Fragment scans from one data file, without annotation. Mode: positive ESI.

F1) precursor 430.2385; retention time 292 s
- Vs [over 70%]: 372.181
- M [10 to 30%]: 373.184
- W [up to 10%]: 158.964; 332.150; 398.208; 412.213; 414.203; 428.222

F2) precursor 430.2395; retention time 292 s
- Vs [over 70%]: 372.182
- M [10 to 30%]: 373.185
- W [up to 10%]: 332.150; 398.208; 412.213; 428.222

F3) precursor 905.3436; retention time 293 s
- Vs [over 70%]: 463.158
- S [30 to 70%]: 465.173
- M [10 to 30%]: 464.161
- W [up to 10%]: 390.105

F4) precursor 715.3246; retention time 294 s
- Vs [over 70%]: 571.162
- S [30 to 70%]: 128.143; 572.165; 573.160; 642.236
- M [10 to 30%]: 529.152; 643.239; 644.235
- W [up to 10%]: 129.147; 324.182; 530.155; 531.149; 583.162; 585.161; 646.249; 656.251; 657.254; 658.248

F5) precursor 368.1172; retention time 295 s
- Vs [over 70%]: 96.922
- S [30 to 70%]: 366.049
- M [10 to 30%]: 94.930; 98.919; 128.953; 234.917; 324.090
- W [up to 10%]: 90.040; 182.968; 190.911; 249.943; 271.107

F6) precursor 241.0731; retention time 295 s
- Vs [over 70%]: 226.049
- M [10 to 30%]: 227.053

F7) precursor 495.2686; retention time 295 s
- Vs [over 70%]: 394.166
- S [30 to 70%]: 217.133
- M [10 to 30%]: 395.169
- W [up to 10%]: 99.091; 218.140; 396.172

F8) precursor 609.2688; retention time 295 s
- Vs [over 70%]: 339.154
- S [30 to 70%]: 144.927; 355.069; 593.295
- M [10 to 30%]: 89.060; 158.964; 160.901; 200.862
- W [up to 10%]: 112.895; 128.953; 147.936; 178.232; 180.893; 190.912; 217.231; 221.084; 317.857; 320.874; 336.836; 339.754; 356.069; 548.449

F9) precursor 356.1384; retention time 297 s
- Vs [over 70%]: 237.112
- S [30 to 70%]: 255.122; 293.174; 311.184
- M [10 to 30%]: 144.927; 209.117; 238.115
- W [up to 10%]: 89.060; 180.894; 256.125; 294.177; 299.161; 312.188

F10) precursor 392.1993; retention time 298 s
- Vs [over 70%]: 331.175; 373.185
- M [10 to 30%]: 319.175; 330.171; 374.189

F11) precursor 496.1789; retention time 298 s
- Vs [over 70%]: 223.112
- S [30 to 70%]: 234.112
- M [10 to 30%]: 188.107; 216.102; 224.115; 365.120; 450.173
- W [up to 10%]: 235.116; 308.164; 451.176

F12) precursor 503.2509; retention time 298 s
- Vs [over 70%]: 329.135
- M [10 to 30%]: 330.138; 410.193
- W [up to 10%]: 82.065; 94.064; 175.123; 411.196; 460.208

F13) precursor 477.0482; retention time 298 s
- Vs [over 70%]: 91.054
- S [30 to 70%]: 92.058
- W [up to 10%]: 434.990; 435.984

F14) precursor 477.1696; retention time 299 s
- Vs [over 70%]: 371.161
- M [10 to 30%]: 226.097; 372.164
- W [up to 10%]: 291.111; 323.101; 370.153; 417.112; 435.124; 462.148

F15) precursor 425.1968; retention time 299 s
- Vs [over 70%]: 373.165
- W [up to 10%]: 355.155

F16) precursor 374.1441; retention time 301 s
- Vs [over 70%]: 330.102
- S [30 to 70%]: 331.105; 372.148
- M [10 to 30%]: 332.096

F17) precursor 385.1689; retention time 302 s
- Vs [over 70%]: 117.090
- S [30 to 70%]: 175.132; 367.268
- M [10 to 30%]: 115.075; 233.178; 247.118
- W [up to 10%]: 251.185

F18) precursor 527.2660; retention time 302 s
- Vs [over 70%]: 497.237
- M [10 to 30%]: 498.241
- W [up to 10%]: 98.096; 479.227; 494.237; 496.234; 499.245; 525.261

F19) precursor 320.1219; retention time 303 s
- Vs [over 70%]: 184.084; 200.078
- M [10 to 30%]: 226.085; 227.093

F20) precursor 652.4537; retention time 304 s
- Vs [over 70%]: 126.127
- M [10 to 30%]: 127.131
- W [up to 10%]: 624.459; 625.462

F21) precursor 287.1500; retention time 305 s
- Vs [over 70%]: 217.105
- M [10 to 30%]: 218.111

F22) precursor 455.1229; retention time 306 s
- Vs [over 70%]: 260.150; 453.125
- S [30 to 70%]: 259.143; 261.154
- M [10 to 30%]: 84.081; 177.077; 371.046
- W [up to 10%]: 85.081; 176.069; 178.077; 262.157; 370.053

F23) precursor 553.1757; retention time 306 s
- Vs [over 70%]: 144.925
- S [30 to 70%]: 128.953; 160.901
- M [10 to 30%]: 94.929; 112.895; 162.899; 176.875; 303.112; 478.794; 494.766; 538.148; 549.368
- W [up to 10%]: 94.958; 146.925; 161.802; 178.873; 232.236; 239.096; 261.727; 264.760; 276.103; 282.890; 344.289; 451.727; 510.093

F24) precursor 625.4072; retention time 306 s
- Vs [over 70%]: 304.201
- S [30 to 70%]: 144.927; 160.899; 476.322
- M [10 to 30%]: 128.953; 176.875; 305.204; 477.325; 568.784; 607.395
- W [up to 10%]: 162.899; 178.226; 260.175; 472.777; 584.758; 620.828

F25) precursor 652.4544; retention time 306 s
- Vs [over 70%]: 126.128
- W [up to 10%]: 127.128; 624.460

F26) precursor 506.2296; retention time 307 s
- Vs [over 70%]: 474.203
- S [30 to 70%]: 475.206
- W [up to 10%]: 476.209

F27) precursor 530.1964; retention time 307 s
- Vs [over 70%]: 300.112; 472.143
- M [10 to 30%]: 301.116; 408.181; 473.146
- W [up to 10%]: 409.184; 474.143

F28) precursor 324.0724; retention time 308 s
- Vs [over 70%]: 307.056
- S [30 to 70%]: 306.062
- M [10 to 30%]: 308.059

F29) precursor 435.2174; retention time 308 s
- Vs [over 70%]: 377.164
- M [10 to 30%]: 93.057; 128.953; 144.927; 162.901; 164.924; 285.114; 378.168
- W [up to 10%]: 123.941; 158.963; 160.901; 176.875

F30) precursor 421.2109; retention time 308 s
- Vs [over 70%]: 251.129
- S [30 to 70%]: 389.197
- M [10 to 30%]: 252.132; 390.200
- W [up to 10%]: 91.054; 223.123; 347.186; 378.228; 404.207

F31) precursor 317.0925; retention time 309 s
- Vs [over 70%]: 230.024
- S [30 to 70%]: 232.021
- W [up to 10%]: 231.027

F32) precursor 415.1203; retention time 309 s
- Vs [over 70%]: 144.927
- M [10 to 30%]: 128.953; 160.901; 356.856
- W [up to 10%]: 162.899; 340.881; 372.830; 373.141; 374.828

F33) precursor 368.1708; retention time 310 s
- Vs [over 70%]: 350.160
- S [30 to 70%]: 351.163
- W [up to 10%]: 352.166

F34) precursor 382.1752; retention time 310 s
- Vs [over 70%]: 338.102
- M [10 to 30%]: 339.105
- W [up to 10%]: 200.073; 202.086; 218.090; 320.091

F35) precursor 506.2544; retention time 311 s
- Vs [over 70%]: 427.212
- M [10 to 30%]: 373.165; 428.215
- W [up to 10%]: 374.168; 429.218

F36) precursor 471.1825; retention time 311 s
- Vs [over 70%]: 368.123
- S [30 to 70%]: 116.070; 453.176; 469.171
- M [10 to 30%]: 369.126; 381.131; 454.179
- W [up to 10%]: 382.135

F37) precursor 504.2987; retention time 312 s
- Vs [over 70%]: 203.118; 204.121
- S [30 to 70%]: 177.139; 311.169; 327.193; 328.196
- M [10 to 30%]: 151.062; 178.142; 189.139; 191.118; 192.122; 298.159; 299.170; 310.175; 327.165; 354.175
- W [up to 10%]: 152.062; 175.123; 190.142; 205.125; 312.171; 313.186; 326.161; 329.199; 353.172; 502.293

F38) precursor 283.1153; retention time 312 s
- Vs [over 70%]: 282.112

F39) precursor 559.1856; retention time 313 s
- Vs [over 70%]: 280.096
- M [10 to 30%]: 281.100

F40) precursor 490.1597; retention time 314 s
- Vs [over 70%]: 403.091
- S [30 to 70%]: 402.098
- M [10 to 30%]: 401.095; 404.095
- W [up to 10%]: 114.091; 347.128; 405.089; 428.113; 429.107

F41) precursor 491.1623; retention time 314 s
- Vs [over 70%]: 489.165
- S [30 to 70%]: 403.091
- M [10 to 30%]: 402.098
- W [up to 10%]: 401.095; 404.094

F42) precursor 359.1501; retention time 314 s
- Vs [over 70%]: 316.112
- M [10 to 30%]: 317.116
- W [up to 10%]: 85.076; 291.076

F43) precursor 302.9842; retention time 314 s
- Vs [over 70%]: 259.020
- S [30 to 70%]: 128.951
- M [10 to 30%]: 113.060; 123.944; 178.032; 260.011; 261.016
- W [up to 10%]: 144.927; 150.000; 160.901; 180.032; 202.107; 261.107; 261.145; 262.009

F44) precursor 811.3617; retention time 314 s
- Vs [over 70%]: 406.184
- M [10 to 30%]: 407.187
- W [up to 10%]: 112.110

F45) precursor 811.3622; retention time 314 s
- Vs [over 70%]: 406.184
- M [10 to 30%]: 407.187
- W [up to 10%]: 112.112

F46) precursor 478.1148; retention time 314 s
- Vs [over 70%]: 112.112
- M [10 to 30%]: 113.112

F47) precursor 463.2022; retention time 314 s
- Vs [over 70%]: 408.160
- S [30 to 70%]: 406.145
- M [10 to 30%]: 394.145; 397.192; 407.149; 447.207
- W [up to 10%]: 140.142; 150.103; 272.161; 381.137; 382.143; 395.159; 420.160; 434.175; 435.682; 436.187

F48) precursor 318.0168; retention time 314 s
- Vs [over 70%]: 237.100
- S [30 to 70%]: 180.894; 236.093
- M [10 to 30%]: 128.953; 238.104
- W [up to 10%]: 91.899; 96.921; 99.044; 108.923; 119.964; 160.901; 218.054

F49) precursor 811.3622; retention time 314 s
- Vs [over 70%]: 406.184
- M [10 to 30%]: 407.187
- W [up to 10%]: 112.112

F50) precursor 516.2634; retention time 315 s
- Vs [over 70%]: 250.122
- M [10 to 30%]: 251.126; 454.216; 499.237
- W [up to 10%]: 455.219; 500.241

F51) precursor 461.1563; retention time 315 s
- Vs [over 70%]: 98.096
- S [30 to 70%]: 178.228; 247.059; 459.209
